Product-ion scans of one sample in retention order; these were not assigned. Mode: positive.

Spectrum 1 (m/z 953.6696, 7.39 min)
| ProductMz | height % |
| :--- | :--- |
| 184.073 | 16.46 |
| 759.635 | 100.00 |
| 953.662 | 21.03 |

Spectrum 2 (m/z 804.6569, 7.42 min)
| ProductMz | height % |
| :--- | :--- |
| 184.073 | 15.28 |
| 390.275 | 1.84 |
| 415.320 | 4.80 |
| 417.337 | 1.43 |
| 619.568 | 2.38 |
| 663.578 | 1.61 |
| 746.603 | 100.00 |
| 769.635 | 1.47 |

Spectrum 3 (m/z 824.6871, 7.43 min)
| ProductMz | height % |
| :--- | :--- |
| 184.073 | 2.48 |
| 262.253 | 3.46 |
| 264.269 | 9.97 |
| 614.590 | 5.13 |
| 626.586 | 34.89 |
| 628.602 | 3.75 |
| 644.596 | 39.11 |
| 662.607 | 4.52 |
| 683.592 | 2.67 |
| 806.648 | 100.00 |

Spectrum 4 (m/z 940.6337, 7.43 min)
| ProductMz | height % |
| :--- | :--- |
| 184.074 | 10.61 |
| 746.603 | 100.00 |
| 808.700 | 5.18 |
| 826.708 | 1.96 |
| 906.670 | 3.41 |
| 940.629 | 23.63 |

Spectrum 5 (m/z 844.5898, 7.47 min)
| ProductMz | height % |
| :--- | :--- |
| 184.074 | 6.84 |
| 659.596 | 100.00 |
| 741.474 | 3.85 |
| 784.514 | 15.65 |
| 784.581 | 4.55 |
| 785.670 | 2.04 |
| 786.603 | 17.29 |
| 786.651 | 8.79 |
| 809.656 | 2.58 |
| 844.600 | 69.68 |

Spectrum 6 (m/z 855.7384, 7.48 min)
| ProductMz | height % |
| :--- | :--- |
| 264.269 | 15.91 |
| 558.558 | 9.88 |
| 576.569 | 38.70 |
| 594.581 | 7.31 |
| 661.612 | 29.96 |
| 738.620 | 100.00 |
| 756.634 | 57.08 |
| 797.623 | 16.36 |
| 797.654 | 3.81 |
| 855.736 | 47.66 |

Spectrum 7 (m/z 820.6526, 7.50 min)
| ProductMz | height % |
| :--- | :--- |
| 184.074 | 14.01 |
| 635.588 | 3.50 |
| 679.566 | 1.63 |
| 762.600 | 100.00 |
| 820.641 | 26.73 |

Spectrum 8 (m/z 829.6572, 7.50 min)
| ProductMz | height % |
| :--- | :--- |
| 184.074 | 19.04 |
| 264.270 | 8.51 |
| 614.580 | 20.58 |
| 632.595 | 31.30 |
| 649.628 | 8.49 |
| 667.641 | 8.48 |
| 771.603 | 73.24 |
| 794.650 | 100.00 |
| 811.689 | 13.54 |
| 812.657 | 53.37 |

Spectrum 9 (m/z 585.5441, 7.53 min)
| ProductMz | height % |
| :--- | :--- |
| 285.243 | 6.37 |
| 286.246 | 5.47 |
| 311.259 | 20.39 |
| 312.263 | 24.65 |
| 313.274 | 23.47 |
| 314.278 | 25.00 |
| 339.290 | 5.73 |
| 340.294 | 8.77 |
| 550.491 | 100.00 |
| 568.504 | 8.26 |

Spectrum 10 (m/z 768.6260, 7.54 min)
| ProductMz | height % |
| :--- | :--- |
| 164.010 | 4.82 |
| 264.270 | 14.84 |
| 576.570 | 5.75 |
| 588.574 | 28.54 |
| 605.555 | 9.54 |
| 606.581 | 9.89 |
| 627.536 | 22.39 |
| 709.516 | 5.14 |
| 725.513 | 14.01 |
| 768.630 | 100.00 |

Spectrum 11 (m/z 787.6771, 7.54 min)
| ProductMz | height % |
| :--- | :--- |
| 184.074 | 47.95 |
| 264.269 | 9.34 |
| 265.274 | 6.77 |
| 577.575 | 6.10 |
| 588.572 | 5.34 |
| 589.573 | 30.21 |
| 591.588 | 4.21 |
| 606.582 | 6.98 |
| 607.585 | 36.33 |
| 769.638 | 100.00 |

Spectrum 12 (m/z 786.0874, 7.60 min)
| ProductMz | height % |
| :--- | :--- |
| 184.073 | 100.00 |
| 264.266 | 3.89 |
| 588.571 | 9.65 |
| 605.603 | 14.67 |
| 606.580 | 10.39 |
| 623.612 | 15.24 |
| 761.655 | 3.12 |
| 767.646 | 10.64 |
| 768.631 | 27.94 |
| 783.626 | 6.38 |

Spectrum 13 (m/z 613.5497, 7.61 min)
| ProductMz | height % |
| :--- | :--- |
| 312.262 | 16.17 |
| 313.265 | 20.42 |
| 314.268 | 12.54 |
| 339.285 | 11.85 |
| 340.292 | 18.95 |
| 341.297 | 22.60 |
| 342.298 | 12.55 |
| 578.512 | 100.00 |
| 596.518 | 10.06 |
| 613.550 | 48.00 |

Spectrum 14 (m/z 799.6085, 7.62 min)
| ProductMz | height % |
| :--- | :--- |
| 184.074 | 100.00 |
| 262.253 | 5.04 |
| 578.582 | 4.46 |
| 602.587 | 9.29 |
| 658.580 | 10.55 |
| 751.526 | 3.89 |
| 764.639 | 27.32 |
| 781.641 | 10.89 |
| 782.647 | 20.52 |
| 788.613 | 37.96 |

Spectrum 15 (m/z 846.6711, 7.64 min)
| ProductMz | height % |
| :--- | :--- |
| 184.074 | 12.09 |
| 352.284 | 1.31 |
| 659.493 | 1.02 |
| 661.609 | 82.96 |
| 786.086 | 1.04 |
| 788.611 | 100.00 |

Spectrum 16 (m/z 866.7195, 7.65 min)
| ProductMz | height % |
| :--- | :--- |
| 59.063 | 2.60 |
| 184.074 | 1.54 |
| 262.051 | 7.97 |
| 628.597 | 7.68 |
| 646.609 | 1.34 |
| 661.608 | 4.16 |
| 788.622 | 1.48 |
| 790.654 | 16.71 |
| 808.671 | 5.14 |
| 866.714 | 100.00 |

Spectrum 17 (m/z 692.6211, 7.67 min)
| ProductMz | height % |
| :--- | :--- |
| 59.064 | 0.95 |
| 83.087 | 2.27 |
| 100.113 | 33.03 |
| 184.072 | 1.33 |
| 375.220 | 1.10 |
| 376.220 | 1.04 |
| 577.515 | 19.69 |
| 632.459 | 1.19 |
| 675.484 | 1.65 |
| 692.615 | 100.00 |

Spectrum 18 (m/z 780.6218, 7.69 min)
| ProductMz | height % |
| :--- | :--- |
| 364.261 | 24.98 |
| 389.305 | 100.00 |
| 390.277 | 7.63 |
| 391.320 | 18.12 |
| 392.291 | 43.39 |
| 417.335 | 77.85 |
| 512.315 | 6.56 |
| 540.339 | 4.99 |
| 639.570 | 63.83 |
| 762.573 | 5.88 |

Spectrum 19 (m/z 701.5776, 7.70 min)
| ProductMz | height % |
| :--- | :--- |
| 59.063 | 46.06 |
| 439.193 | 0.87 |
| 439.208 | 0.65 |
| 445.108 | 1.75 |
| 495.268 | 4.63 |
| 551.326 | 1.46 |
| 603.527 | 3.57 |
| 701.577 | 100.00 |

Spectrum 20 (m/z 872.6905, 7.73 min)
| ProductMz | height % |
| :--- | :--- |
| 184.073 | 4.26 |
| 687.629 | 100.00 |
| 814.630 | 21.74 |

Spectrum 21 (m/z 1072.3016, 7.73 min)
| ProductMz | height % |
| :--- | :--- |
| 281.051 | 4.90 |
| 341.017 | 4.18 |
| 355.069 | 18.93 |
| 371.102 | 15.55 |
| 429.090 | 9.44 |
| 445.123 | 10.72 |
| 503.108 | 4.99 |
| 687.634 | 4.29 |
| 1037.265 | 7.46 |
| 1072.308 | 100.00 |

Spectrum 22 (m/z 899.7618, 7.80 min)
| ProductMz | height % |
| :--- | :--- |
| 264.269 | 6.52 |
| 481.341 | 2.83 |
| 590.591 | 3.40 |
| 602.587 | 26.71 |
| 620.597 | 38.35 |
| 638.609 | 3.95 |
| 782.648 | 100.00 |
| 800.660 | 23.56 |
| 839.608 | 3.18 |
| 899.764 | 71.39 |

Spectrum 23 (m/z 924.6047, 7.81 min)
| ProductMz | height % |
| :--- | :--- |
| 116.968 | 1.63 |
| 195.037 | 24.95 |
| 339.291 | 16.67 |
| 392.293 | 11.83 |
| 462.300 | 1.51 |
| 589.555 | 9.37 |
| 712.570 | 1.16 |
| 730.572 | 58.89 |
| 739.658 | 1.70 |
| 924.601 | 100.00 |

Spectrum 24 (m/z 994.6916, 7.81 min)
| ProductMz | height % |
| :--- | :--- |
| 116.969 | 2.85 |
| 195.037 | 38.38 |
| 264.268 | 0.85 |
| 590.597 | 0.85 |
| 602.588 | 3.28 |
| 620.597 | 6.20 |
| 782.650 | 19.92 |
| 799.658 | 0.89 |
| 800.668 | 6.96 |
| 994.686 | 100.00 |

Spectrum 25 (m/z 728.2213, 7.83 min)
| ProductMz | height % |
| :--- | :--- |
| 265.251 | 1.68 |
| 287.273 | 2.01 |
| 292.301 | 2.66 |
| 305.278 | 2.40 |
| 339.291 | 100.00 |
| 390.276 | 46.84 |
| 462.297 | 6.10 |
| 522.609 | 1.67 |
| 587.539 | 30.38 |
| 710.579 | 6.95 |

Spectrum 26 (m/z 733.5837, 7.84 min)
| ProductMz | height % |
| :--- | :--- |
| 339.289 | 11.85 |
| 340.293 | 23.16 |
| 341.296 | 21.37 |
| 342.299 | 9.58 |
| 392.292 | 4.55 |
| 393.294 | 11.74 |
| 394.298 | 10.63 |
| 395.301 | 5.20 |
| 592.568 | 19.13 |
| 733.584 | 100.00 |

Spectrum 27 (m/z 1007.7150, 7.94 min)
| ProductMz | height % |
| :--- | :--- |
| 184.074 | 13.59 |
| 795.675 | 1.50 |
| 813.684 | 100.00 |
| 1007.711 | 20.02 |

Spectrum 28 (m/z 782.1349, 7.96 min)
| ProductMz | height % |
| :--- | :--- |
| 252.271 | 43.16 |
| 264.272 | 100.00 |
| 389.310 | 39.53 |
| 390.304 | 43.52 |
| 393.334 | 93.05 |
| 419.354 | 48.36 |
| 420.325 | 69.80 |
| 602.581 | 86.72 |
| 641.573 | 85.55 |
| 641.591 | 38.05 |

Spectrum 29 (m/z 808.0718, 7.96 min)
| ProductMz | height % |
| :--- | :--- |
| 264.271 | 8.55 |
| 266.282 | 15.49 |
| 284.298 | 18.16 |
| 356.353 | 10.63 |
| 416.322 | 13.01 |
| 604.599 | 34.59 |
| 622.611 | 100.00 |
| 640.617 | 40.93 |
| 644.651 | 6.60 |
| 749.602 | 8.70 |

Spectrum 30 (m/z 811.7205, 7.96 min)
| ProductMz | height % |
| :--- | :--- |
| 264.268 | 18.12 |
| 265.271 | 13.89 |
| 601.608 | 4.72 |
| 612.604 | 5.80 |
| 613.607 | 26.78 |
| 615.624 | 5.19 |
| 630.615 | 16.64 |
| 631.616 | 65.77 |
| 649.629 | 11.34 |
| 793.666 | 100.00 |

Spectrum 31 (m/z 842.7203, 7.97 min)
| ProductMz | height % |
| :--- | :--- |
| 59.063 | 4.31 |
| 264.268 | 5.22 |
| 586.590 | 3.39 |
| 604.599 | 13.21 |
| 622.610 | 1.82 |
| 631.621 | 1.33 |
| 766.650 | 30.32 |
| 784.661 | 8.85 |
| 793.674 | 1.26 |
| 842.714 | 100.00 |

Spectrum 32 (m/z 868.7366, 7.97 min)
| ProductMz | height % |
| :--- | :--- |
| 59.063 | 5.69 |
| 264.268 | 4.12 |
| 612.603 | 4.34 |
| 614.621 | 0.59 |
| 630.614 | 17.50 |
| 648.626 | 3.08 |
| 792.667 | 41.48 |
| 810.677 | 12.37 |
| 865.941 | 1.87 |
| 868.726 | 100.00 |

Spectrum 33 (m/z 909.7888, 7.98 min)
| ProductMz | height % |
| :--- | :--- |
| 264.268 | 11.63 |
| 491.360 | 2.56 |
| 612.605 | 10.20 |
| 614.621 | 1.70 |
| 630.614 | 41.11 |
| 648.621 | 5.80 |
| 689.640 | 5.89 |
| 792.668 | 100.00 |
| 810.677 | 55.37 |
| 909.782 | 48.12 |

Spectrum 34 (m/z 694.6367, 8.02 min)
| ProductMz | height % |
| :--- | :--- |
| 59.062 | 1.17 |
| 100.113 | 10.46 |
| 253.249 | 1.49 |
| 407.253 | 1.68 |
| 577.572 | 1.25 |
| 579.531 | 100.00 |
| 634.486 | 1.26 |
| 677.510 | 2.12 |
| 694.631 | 27.78 |

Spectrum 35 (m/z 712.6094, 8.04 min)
| ProductMz | height % |
| :--- | :--- |
| 337.310 | 3.16 |
| 341.304 | 14.26 |
| 411.348 | 14.82 |
| 439.343 | 12.11 |
| 453.358 | 5.65 |
| 467.372 | 11.11 |
| 523.467 | 8.23 |
| 677.604 | 100.00 |
| 695.613 | 7.90 |
| 712.616 | 65.82 |

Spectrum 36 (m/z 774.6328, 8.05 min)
| ProductMz | height % |
| :--- | :--- |
| 184.074 | 16.10 |
| 633.581 | 100.00 |

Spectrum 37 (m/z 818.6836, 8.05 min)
| ProductMz | height % |
| :--- | :--- |
| 184.073 | 16.94 |
| 185.076 | 3.83 |
| 618.612 | 2.57 |
| 620.613 | 2.95 |
| 633.580 | 14.70 |
| 638.626 | 3.74 |
| 760.584 | 20.65 |
| 783.655 | 5.14 |
| 800.678 | 19.70 |
| 818.675 | 100.00 |

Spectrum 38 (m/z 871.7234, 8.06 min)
| ProductMz | height % |
| :--- | :--- |
| 59.063 | 1.36 |
| 184.074 | 17.38 |
| 633.635 | 2.64 |
| 650.639 | 1.48 |
| 651.648 | 5.28 |
| 692.656 | 2.56 |
| 795.682 | 3.10 |
| 811.665 | 1.28 |
| 813.683 | 100.00 |
| 854.701 | 2.36 |

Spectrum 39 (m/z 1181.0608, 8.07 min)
| ProductMz | height % |
| :--- | :--- |
| 313.275 | 21.78 |
| 339.291 | 22.22 |
| 551.501 | 73.14 |
| 569.519 | 6.37 |
| 577.517 | 69.92 |
| 586.539 | 25.02 |
| 595.536 | 13.78 |
| 612.556 | 100.00 |
| 612.618 | 1.79 |
| 1181.055 | 17.38 |

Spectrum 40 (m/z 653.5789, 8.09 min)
| ProductMz | height % |
| :--- | :--- |
| 59.064 | 31.12 |
| 355.284 | 14.06 |
| 356.288 | 14.38 |
| 381.300 | 58.20 |
| 382.302 | 100.00 |
| 407.317 | 12.83 |
| 408.319 | 16.65 |
| 548.473 | 88.38 |
| 576.509 | 15.16 |
| 635.616 | 43.38 |

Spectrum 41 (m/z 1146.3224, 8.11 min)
| ProductMz | height % |
| :--- | :--- |
| 281.053 | 3.26 |
| 341.020 | 4.53 |
| 355.072 | 14.33 |
| 371.099 | 14.15 |
| 429.089 | 10.22 |
| 445.119 | 11.08 |
| 503.104 | 4.88 |
| 577.135 | 2.24 |
| 1111.282 | 8.14 |
| 1146.325 | 100.00 |

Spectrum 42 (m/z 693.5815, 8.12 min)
| ProductMz | height % |
| :--- | :--- |
| 59.062 | 99.82 |
| 264.263 | 7.66 |
| 377.243 | 10.30 |
| 578.523 | 100.00 |

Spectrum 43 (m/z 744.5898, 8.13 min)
| ProductMz | height % |
| :--- | :--- |
| 100.112 | 11.76 |
| 184.073 | 2.06 |
| 339.288 | 30.66 |
| 353.304 | 5.31 |
| 392.291 | 2.08 |
| 406.306 | 14.92 |
| 462.299 | 1.73 |
| 603.567 | 14.12 |
| 726.584 | 1.91 |
| 744.599 | 100.00 |

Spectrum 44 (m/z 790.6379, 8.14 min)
| ProductMz | height % |
| :--- | :--- |
| 125.000 | 3.61 |
| 184.073 | 100.00 |
| 185.076 | 24.36 |
| 186.077 | 1.37 |
| 491.373 | 2.69 |
| 493.388 | 1.90 |
| 601.518 | 1.52 |
| 605.547 | 13.62 |
| 772.672 | 1.86 |
| 788.140 | 5.31 |

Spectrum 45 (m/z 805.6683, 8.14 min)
| ProductMz | height % |
| :--- | :--- |
| 59.062 | 6.90 |
| 313.273 | 3.65 |
| 369.335 | 3.65 |
| 370.340 | 3.28 |
| 608.567 | 13.26 |
| 608.621 | 5.07 |
| 625.627 | 5.38 |
| 626.632 | 10.94 |
| 788.686 | 16.63 |
| 805.664 | 100.00 |

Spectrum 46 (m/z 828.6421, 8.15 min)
| ProductMz | height % |
| :--- | :--- |
| 184.072 | 13.24 |
| 264.268 | 3.96 |
| 630.616 | 16.94 |
| 631.620 | 3.72 |
| 648.627 | 74.86 |
| 666.638 | 100.00 |
| 687.622 | 4.45 |
| 793.670 | 11.84 |
| 810.680 | 42.76 |
| 811.680 | 8.39 |

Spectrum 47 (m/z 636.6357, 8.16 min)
| ProductMz | height % |
| :--- | :--- |
| 59.063 | 2.31 |
| 252.270 | 4.04 |
| 264.268 | 44.26 |
| 282.280 | 5.72 |
| 354.376 | 2.08 |
| 588.614 | 2.17 |
| 600.605 | 8.70 |
| 601.524 | 4.48 |
| 618.615 | 100.00 |
| 636.628 | 77.10 |

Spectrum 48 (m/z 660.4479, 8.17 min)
| ProductMz | height % |
| :--- | :--- |
| 264.289 | 12.10 |
| 276.269 | 49.53 |
| 427.250 | 100.00 |
| 660.442 | 38.27 |

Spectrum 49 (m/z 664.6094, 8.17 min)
| ProductMz | height % |
| :--- | :--- |
| 270.228 | 10.91 |
| 287.236 | 12.79 |
| 288.240 | 18.69 |
| 341.305 | 53.85 |
| 342.308 | 100.00 |
| 343.311 | 60.23 |
| 362.276 | 19.38 |
| 363.278 | 14.83 |
| 629.542 | 64.08 |
| 647.549 | 73.63 |

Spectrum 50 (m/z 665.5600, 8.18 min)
| ProductMz | height % |
| :--- | :--- |
| 288.239 | 16.43 |
| 289.242 | 10.69 |
| 341.304 | 23.65 |
| 342.309 | 60.83 |
| 343.310 | 74.44 |
| 344.311 | 29.47 |
| 362.277 | 13.10 |
| 363.279 | 17.55 |
| 630.546 | 100.00 |
| 648.550 | 85.49 |

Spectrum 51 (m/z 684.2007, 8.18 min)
| ProductMz | height % |
| :--- | :--- |
| 207.033 | 2.42 |
| 221.085 | 4.22 |
| 267.004 | 2.86 |
| 281.052 | 4.20 |
| 341.017 | 15.94 |
| 355.072 | 10.83 |
| 400.983 | 3.06 |
| 429.090 | 23.32 |
| 475.002 | 2.80 |
| 684.202 | 100.00 |

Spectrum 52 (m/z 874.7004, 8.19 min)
| ProductMz | height % |
| :--- | :--- |
| 184.073 | 4.96 |
| 352.285 | 1.68 |
| 425.397 | 1.17 |
| 687.437 | 1.20 |
| 689.640 | 100.00 |
| 816.646 | 43.43 |

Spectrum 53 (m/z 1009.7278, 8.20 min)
| ProductMz | height % |
| :--- | :--- |
| 184.072 | 15.23 |
| 689.641 | 7.80 |
| 813.082 | 1.30 |
| 814.678 | 3.52 |
| 815.614 | 1.01 |
| 815.696 | 100.00 |
| 817.636 | 1.16 |
| 949.664 | 1.07 |
| 1009.728 | 22.75 |

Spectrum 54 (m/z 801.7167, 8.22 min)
| ProductMz | height % |
| :--- | :--- |
| 125.000 | 4.15 |
| 184.073 | 100.00 |
| 264.268 | 2.47 |
| 265.271 | 2.55 |
| 603.606 | 2.12 |
| 620.622 | 2.20 |
| 621.625 | 5.88 |
| 660.597 | 5.26 |
| 783.673 | 29.60 |
| 799.103 | 6.38 |

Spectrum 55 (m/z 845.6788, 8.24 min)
| ProductMz | height % |
| :--- | :--- |
| 264.268 | 9.42 |
| 384.383 | 2.62 |
| 618.616 | 9.26 |
| 630.614 | 29.71 |
| 632.632 | 6.94 |
| 648.625 | 47.97 |
| 666.638 | 9.00 |
| 810.675 | 100.00 |
| 828.686 | 25.66 |
| 845.675 | 3.83 |

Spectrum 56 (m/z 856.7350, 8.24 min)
| ProductMz | height % |
| :--- | :--- |
| 59.063 | 2.80 |
| 264.268 | 4.35 |
| 618.618 | 9.43 |
| 630.612 | 2.99 |
| 658.642 | 3.93 |
| 676.651 | 5.27 |
| 780.669 | 18.86 |
| 798.680 | 5.62 |
| 838.700 | 20.63 |
| 856.732 | 100.00 |

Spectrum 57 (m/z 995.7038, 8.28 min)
| ProductMz | height % |
| :--- | :--- |
| 184.073 | 13.55 |
| 801.683 | 100.00 |
| 995.711 | 22.33 |

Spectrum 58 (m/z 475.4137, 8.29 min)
| ProductMz | height % |
| :--- | :--- |
| 57.071 | 2.33 |
| 107.051 | 57.47 |
| 121.068 | 3.40 |
| 149.060 | 74.41 |
| 163.116 | 11.83 |
| 167.069 | 55.57 |
| 195.043 | 4.31 |
| 205.133 | 2.21 |
| 419.345 | 100.00 |
| 475.412 | 51.90 |

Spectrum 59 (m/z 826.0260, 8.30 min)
| ProductMz | height % |
| :--- | :--- |
| 262.251 | 12.82 |
| 263.257 | 8.03 |
| 264.268 | 3.44 |
| 615.629 | 3.14 |
| 627.621 | 10.47 |
| 644.631 | 3.74 |
| 645.634 | 33.35 |
| 663.650 | 3.79 |
| 766.590 | 2.64 |
| 807.686 | 100.00 |

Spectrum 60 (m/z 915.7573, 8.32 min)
| ProductMz | height % |
| :--- | :--- |
| 264.269 | 5.39 |
| 618.623 | 3.31 |
| 630.618 | 23.33 |
| 632.630 | 2.84 |
| 648.625 | 35.86 |
| 666.638 | 3.42 |
| 810.680 | 100.00 |
| 816.645 | 13.05 |
| 828.690 | 27.64 |
| 915.758 | 70.12 |

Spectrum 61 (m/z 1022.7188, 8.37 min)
| ProductMz | height % |
| :--- | :--- |
| 116.968 | 1.82 |
| 195.036 | 32.81 |
| 264.270 | 0.96 |
| 630.619 | 3.41 |
| 648.622 | 5.09 |
| 794.689 | 1.32 |
| 810.679 | 17.83 |
| 812.690 | 0.89 |
| 828.697 | 11.73 |
| 1022.716 | 100.00 |

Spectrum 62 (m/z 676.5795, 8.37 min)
| ProductMz | height % |
| :--- | :--- |
| 203.178 | 6.45 |
| 269.224 | 11.11 |
| 287.236 | 18.66 |
| 355.321 | 100.00 |
| 361.273 | 17.37 |
| 641.547 | 19.59 |
| 658.644 | 32.18 |
| 658.669 | 6.42 |
| 659.561 | 33.89 |
| 676.586 | 65.23 |

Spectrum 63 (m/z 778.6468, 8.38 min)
| ProductMz | height % |
| :--- | :--- |
| 473.327 | 2.94 |
| 479.371 | 57.76 |
| 493.389 | 5.19 |
| 505.392 | 10.34 |
| 575.499 | 2.63 |
| 603.535 | 15.91 |
| 743.614 | 3.85 |
| 743.638 | 3.17 |
| 761.612 | 3.38 |
| 778.650 | 100.00 |

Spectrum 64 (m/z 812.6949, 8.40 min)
| ProductMz | height % |
| :--- | :--- |
| 264.267 | 21.29 |
| 282.278 | 8.21 |
| 602.619 | 11.16 |
| 614.616 | 38.72 |
| 616.633 | 12.32 |
| 632.625 | 66.65 |
| 650.638 | 16.02 |
| 794.676 | 100.00 |
| 796.527 | 8.88 |
| 812.687 | 16.93 |

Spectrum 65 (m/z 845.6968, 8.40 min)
| ProductMz | height % |
| :--- | :--- |
| 184.074 | 3.70 |
| 264.268 | 8.29 |
| 618.614 | 4.24 |
| 630.617 | 28.34 |
| 632.626 | 5.40 |
| 648.627 | 32.37 |
| 666.636 | 3.33 |
| 794.676 | 2.46 |
| 810.679 | 100.00 |
| 828.690 | 54.54 |

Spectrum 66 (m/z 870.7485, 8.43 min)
| ProductMz | height % |
| :--- | :--- |
| 59.064 | 6.98 |
| 184.074 | 1.15 |
| 264.269 | 6.46 |
| 614.619 | 6.39 |
| 632.632 | 24.44 |
| 650.639 | 3.96 |
| 794.683 | 55.32 |
| 812.694 | 15.67 |
| 867.958 | 2.33 |
| 870.742 | 100.00 |

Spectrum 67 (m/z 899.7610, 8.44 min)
| ProductMz | height % |
| :--- | :--- |
| 264.268 | 10.98 |
| 614.621 | 10.03 |
| 616.628 | 1.13 |
| 632.632 | 41.06 |
| 650.638 | 6.47 |
| 794.684 | 100.00 |
| 812.693 | 55.47 |
| 839.672 | 1.56 |
| 841.714 | 3.93 |
| 899.759 | 46.78 |

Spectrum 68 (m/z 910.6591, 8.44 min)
| ProductMz | height % |
| :--- | :--- |
| 432.350 | 3.96 |
| 450.361 | 0.59 |
| 492.372 | 38.57 |
| 504.371 | 0.72 |
| 510.378 | 0.97 |
| 552.395 | 3.71 |
| 612.406 | 2.10 |
| 612.430 | 1.00 |
| 850.640 | 16.36 |
| 910.657 | 100.00 |

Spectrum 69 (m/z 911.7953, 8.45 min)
| ProductMz | height % |
| :--- | :--- |
| 264.269 | 10.51 |
| 492.370 | 5.64 |
| 493.375 | 6.81 |
| 614.621 | 9.42 |
| 632.630 | 41.70 |
| 650.641 | 5.88 |
| 794.682 | 100.00 |
| 812.692 | 54.74 |
| 851.643 | 5.00 |
| 911.793 | 52.64 |

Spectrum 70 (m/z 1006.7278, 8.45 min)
| ProductMz | height % |
| :--- | :--- |
| 116.968 | 1.82 |
| 195.036 | 27.81 |
| 264.269 | 3.33 |
| 477.313 | 3.29 |
| 614.620 | 4.54 |
| 632.630 | 16.09 |
| 650.641 | 2.84 |
| 794.681 | 46.07 |
| 812.693 | 17.70 |
| 1006.720 | 100.00 |

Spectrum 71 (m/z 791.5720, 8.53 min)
| ProductMz | height % |
| :--- | :--- |
| 116.968 | 4.53 |
| 184.073 | 7.65 |
| 185.078 | 2.03 |
| 195.036 | 100.00 |
| 493.387 | 1.20 |
| 594.588 | 1.11 |
| 605.550 | 2.03 |
| 606.551 | 16.74 |
| 791.570 | 26.15 |

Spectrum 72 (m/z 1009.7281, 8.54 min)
| ProductMz | height % |
| :--- | :--- |
| 184.073 | 12.71 |
| 195.036 | 1.38 |
| 653.663 | 1.31 |
| 815.697 | 100.00 |
| 1009.729 | 23.40 |

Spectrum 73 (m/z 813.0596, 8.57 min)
| ProductMz | height % |
| :--- | :--- |
| 184.073 | 2.22 |
| 252.269 | 2.17 |
| 264.268 | 29.39 |
| 282.280 | 3.07 |
| 614.620 | 14.44 |
| 616.635 | 2.52 |
| 632.632 | 48.27 |
| 650.640 | 6.20 |
| 794.683 | 100.00 |
| 795.686 | 4.81 |

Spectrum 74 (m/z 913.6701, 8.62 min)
| ProductMz | height % |
| :--- | :--- |
| 634.646 | 9.95 |
| 646.651 | 3.81 |
| 652.654 | 26.61 |
| 808.698 | 10.26 |
| 814.706 | 19.48 |
| 826.562 | 2.30 |
| 826.705 | 5.02 |
| 836.699 | 3.59 |
| 854.595 | 1.83 |
| 913.662 | 100.00 |

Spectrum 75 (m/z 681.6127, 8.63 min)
| ProductMz | height % |
| :--- | :--- |
| 59.063 | 37.54 |
| 382.304 | 14.66 |
| 383.315 | 25.81 |
| 384.319 | 31.28 |
| 407.315 | 32.94 |
| 408.318 | 49.36 |
| 409.331 | 12.32 |
| 410.334 | 22.01 |
| 575.502 | 11.73 |
| 576.503 | 100.00 |

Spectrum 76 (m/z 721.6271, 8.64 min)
| ProductMz | height % |
| :--- | :--- |
| 59.063 | 100.00 |
| 184.074 | 6.06 |
| 321.211 | 11.69 |
| 377.238 | 6.40 |
| 579.530 | 6.79 |
| 580.538 | 28.47 |
| 604.619 | 4.77 |
| 606.552 | 52.50 |
| 606.615 | 4.78 |
| 661.498 | 14.29 |

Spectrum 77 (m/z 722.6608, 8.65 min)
| ProductMz | height % |
| :--- | :--- |
| 59.063 | 76.94 |
| 100.113 | 100.00 |
| 321.213 | 8.76 |
| 322.216 | 7.69 |
| 607.559 | 98.82 |
| 662.508 | 19.41 |
| 705.490 | 11.54 |

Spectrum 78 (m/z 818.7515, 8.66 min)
| ProductMz | height % |
| :--- | :--- |
| 125.000 | 4.41 |
| 184.073 | 100.00 |
| 185.076 | 29.15 |
| 186.078 | 4.46 |
| 519.403 | 4.42 |
| 603.533 | 1.57 |
| 633.579 | 5.87 |
| 760.581 | 8.90 |
| 800.701 | 2.99 |
| 816.082 | 7.62 |

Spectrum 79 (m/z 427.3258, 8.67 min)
| ProductMz | height % |
| :--- | :--- |
| 118.921 | 2.33 |
| 162.948 | 15.65 |
| 184.069 | 1.48 |
| 222.019 | 5.23 |
| 264.269 | 12.27 |
| 308.212 | 3.20 |
| 383.169 | 2.14 |
| 410.413 | 1.48 |
| 418.324 | 20.65 |
| 427.328 | 100.00 |

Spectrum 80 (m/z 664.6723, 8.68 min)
| ProductMz | height % |
| :--- | :--- |
| 59.062 | 11.27 |
| 264.271 | 13.49 |
| 282.286 | 2.94 |
| 341.303 | 3.39 |
| 549.505 | 3.52 |
| 628.628 | 3.73 |
| 629.543 | 4.39 |
| 646.647 | 44.09 |
| 647.535 | 3.76 |
| 664.666 | 100.00 |

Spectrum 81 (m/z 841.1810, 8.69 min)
| ProductMz | height % |
| :--- | :--- |
| 184.073 | 44.10 |
| 657.628 | 17.44 |
| 660.662 | 14.53 |
| 678.670 | 10.93 |
| 778.598 | 18.70 |
| 781.623 | 31.61 |
| 807.590 | 12.21 |
| 815.694 | 59.25 |
| 837.679 | 100.00 |
| 841.181 | 38.97 |

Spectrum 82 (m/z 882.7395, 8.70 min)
| ProductMz | height % |
| :--- | :--- |
| 184.073 | 7.59 |
| 320.332 | 5.25 |
| 672.669 | 4.42 |
| 684.665 | 28.58 |
| 686.682 | 4.51 |
| 702.673 | 33.78 |
| 720.684 | 3.33 |
| 823.559 | 17.76 |
| 864.721 | 100.00 |
| 865.691 | 4.47 |

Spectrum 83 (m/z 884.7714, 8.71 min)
| ProductMz | height % |
| :--- | :--- |
| 195.036 | 2.76 |
| 339.289 | 2.86 |
| 423.384 | 3.14 |
| 646.647 | 6.04 |
| 687.627 | 4.81 |
| 808.702 | 14.23 |
| 824.586 | 2.23 |
| 826.708 | 5.73 |
| 866.731 | 3.73 |
| 884.759 | 100.00 |

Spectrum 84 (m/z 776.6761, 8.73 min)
| ProductMz | height % |
| :--- | :--- |
| 100.113 | 18.65 |
| 184.073 | 45.90 |
| 339.298 | 5.37 |
| 392.291 | 5.78 |
| 591.553 | 6.61 |
| 635.616 | 4.71 |
| 661.610 | 100.00 |
| 716.519 | 4.68 |
| 759.601 | 4.82 |
| 774.145 | 5.01 |

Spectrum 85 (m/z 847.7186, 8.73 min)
| ProductMz | height % |
| :--- | :--- |
| 184.073 | 69.05 |
| 185.077 | 23.83 |
| 186.078 | 15.45 |
| 661.613 | 9.38 |
| 662.615 | 100.00 |
| 668.659 | 6.33 |
| 789.615 | 11.81 |
| 830.711 | 7.77 |
| 844.967 | 6.28 |

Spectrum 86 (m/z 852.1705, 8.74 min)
| ProductMz | height % |
| :--- | :--- |
| 654.612 | 10.44 |
| 668.635 | 10.75 |
| 711.628 | 15.64 |
| 778.600 | 13.35 |
| 792.625 | 21.92 |
| 807.577 | 15.02 |
| 816.680 | 8.13 |
| 837.679 | 100.00 |
| 847.680 | 8.92 |
| 852.173 | 49.01 |

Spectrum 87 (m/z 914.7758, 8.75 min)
| ProductMz | height % |
| :--- | :--- |
| 59.063 | 2.36 |
| 184.074 | 2.63 |
| 658.643 | 2.08 |
| 676.658 | 2.90 |
| 815.699 | 5.67 |
| 838.706 | 7.24 |
| 844.668 | 5.36 |
| 854.596 | 7.11 |
| 856.672 | 14.94 |
| 914.773 | 100.00 |

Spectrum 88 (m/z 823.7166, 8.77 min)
| ProductMz | height % |
| :--- | :--- |
| 292.300 | 5.13 |
| 492.371 | 4.12 |
| 523.397 | 65.78 |
| 524.401 | 100.00 |
| 603.529 | 14.19 |
| 604.533 | 54.89 |
| 643.649 | 3.67 |
| 764.601 | 4.01 |
| 774.632 | 17.09 |
| 806.653 | 3.81 |

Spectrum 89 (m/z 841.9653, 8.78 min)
| ProductMz | height % |
| :--- | :--- |
| 184.073 | 13.43 |
| 292.300 | 11.22 |
| 293.303 | 7.73 |
| 643.657 | 11.82 |
| 660.662 | 6.40 |
| 661.667 | 40.62 |
| 679.674 | 5.64 |
| 823.718 | 100.00 |
| 837.676 | 6.41 |
| 838.683 | 7.72 |

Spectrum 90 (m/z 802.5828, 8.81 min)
| ProductMz | height % |
| :--- | :--- |
| 184.074 | 37.24 |
| 341.304 | 48.95 |
| 359.315 | 67.59 |
| 427.250 | 95.42 |
| 483.385 | 16.69 |
| 640.617 | 9.92 |
| 661.612 | 100.00 |
| 784.662 | 9.30 |
| 785.559 | 16.04 |
| 802.587 | 20.55 |

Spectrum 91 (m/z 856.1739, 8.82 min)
| ProductMz | height % |
| :--- | :--- |
| 184.073 | 38.75 |
| 658.644 | 19.40 |
| 676.655 | 18.12 |
| 683.599 | 10.41 |
| 807.578 | 10.06 |
| 838.712 | 51.81 |
| 844.674 | 85.06 |
| 845.678 | 100.00 |
| 846.689 | 11.79 |
| 856.178 | 56.49 |

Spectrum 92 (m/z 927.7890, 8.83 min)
| ProductMz | height % |
| :--- | :--- |
| 59.063 | 21.12 |
| 660.668 | 40.33 |
| 678.674 | 10.97 |
| 822.716 | 100.00 |
| 828.718 | 9.80 |
| 840.548 | 17.65 |
| 840.726 | 54.28 |
| 844.678 | 8.64 |
| 867.657 | 49.13 |
| 869.681 | 14.55 |

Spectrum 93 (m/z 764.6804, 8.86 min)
| ProductMz | height % |
| :--- | :--- |
| 100.112 | 11.70 |
| 140.067 | 2.27 |
| 184.071 | 6.94 |
| 185.078 | 2.53 |
| 186.077 | 1.24 |
| 423.351 | 1.56 |
| 579.534 | 14.58 |
| 623.508 | 1.64 |
| 647.547 | 1.80 |
| 764.671 | 100.00 |

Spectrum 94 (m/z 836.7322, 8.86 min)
| ProductMz | height % |
| :--- | :--- |
| 519.440 | 6.87 |
| 521.456 | 6.40 |
| 545.453 | 12.46 |
| 547.471 | 100.00 |
| 549.487 | 12.11 |
| 573.484 | 9.35 |
| 575.503 | 13.05 |
| 801.693 | 43.43 |
| 819.702 | 14.25 |
| 836.726 | 65.43 |

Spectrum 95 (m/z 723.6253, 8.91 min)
| ProductMz | height % |
| :--- | :--- |
| 59.063 | 7.97 |
| 323.226 | 74.70 |
| 341.237 | 9.76 |
| 379.251 | 8.96 |
| 397.261 | 4.70 |
| 607.498 | 4.42 |
| 663.522 | 100.00 |
| 681.532 | 2.21 |
| 706.500 | 7.63 |
| 723.621 | 35.00 |

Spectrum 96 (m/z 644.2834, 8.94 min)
| ProductMz | height % |
| :--- | :--- |
| 267.267 | 1.09 |
| 268.271 | 1.25 |
| 341.304 | 14.62 |
| 342.308 | 23.72 |
| 343.311 | 12.13 |
| 607.565 | 5.49 |
| 608.566 | 38.50 |
| 609.568 | 100.00 |
| 627.582 | 3.04 |

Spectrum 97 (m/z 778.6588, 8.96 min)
| ProductMz | height % |
| :--- | :--- |
| 88.076 | 3.32 |
| 221.049 | 6.23 |
| 409.328 | 4.56 |
| 473.327 | 9.49 |
| 547.470 | 59.33 |
| 551.500 | 3.78 |
| 575.505 | 33.67 |
| 663.607 | 3.58 |
| 743.616 | 28.93 |
| 778.648 | 100.00 |

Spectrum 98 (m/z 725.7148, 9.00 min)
| ProductMz | height % |
| :--- | :--- |
| 55.058 | 2.14 |
| 83.087 | 5.76 |
| 100.114 | 100.00 |
| 101.117 | 16.34 |
| 323.226 | 3.42 |
| 324.229 | 3.49 |
| 325.230 | 1.76 |
| 665.528 | 10.17 |
| 723.352 | 2.26 |

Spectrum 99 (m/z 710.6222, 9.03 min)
| ProductMz | height % |
| :--- | :--- |
| 409.330 | 9.72 |
| 410.333 | 17.09 |
| 411.338 | 16.49 |
| 412.349 | 6.15 |
| 436.350 | 7.30 |
| 437.352 | 8.00 |
| 576.506 | 6.76 |
| 577.506 | 14.03 |
| 605.540 | 15.34 |
| 710.617 | 100.00 |

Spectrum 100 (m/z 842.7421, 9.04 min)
| ProductMz | height % |
| :--- | :--- |
| 184.073 | 43.23 |
| 217.018 | 51.14 |
| 218.021 | 10.64 |
| 647.557 | 12.64 |
| 648.557 | 86.20 |
| 662.676 | 59.59 |
| 680.687 | 100.00 |
| 689.642 | 24.68 |
| 701.643 | 4.01 |
| 824.701 | 9.52 |

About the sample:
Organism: Mus musculus
Run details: genotype: ob/+ heterozygote; material: sciatic nerve; treatment: control diet; time: 36 weeks of age; method: QTOF positive mode; strain: BTBR
Project: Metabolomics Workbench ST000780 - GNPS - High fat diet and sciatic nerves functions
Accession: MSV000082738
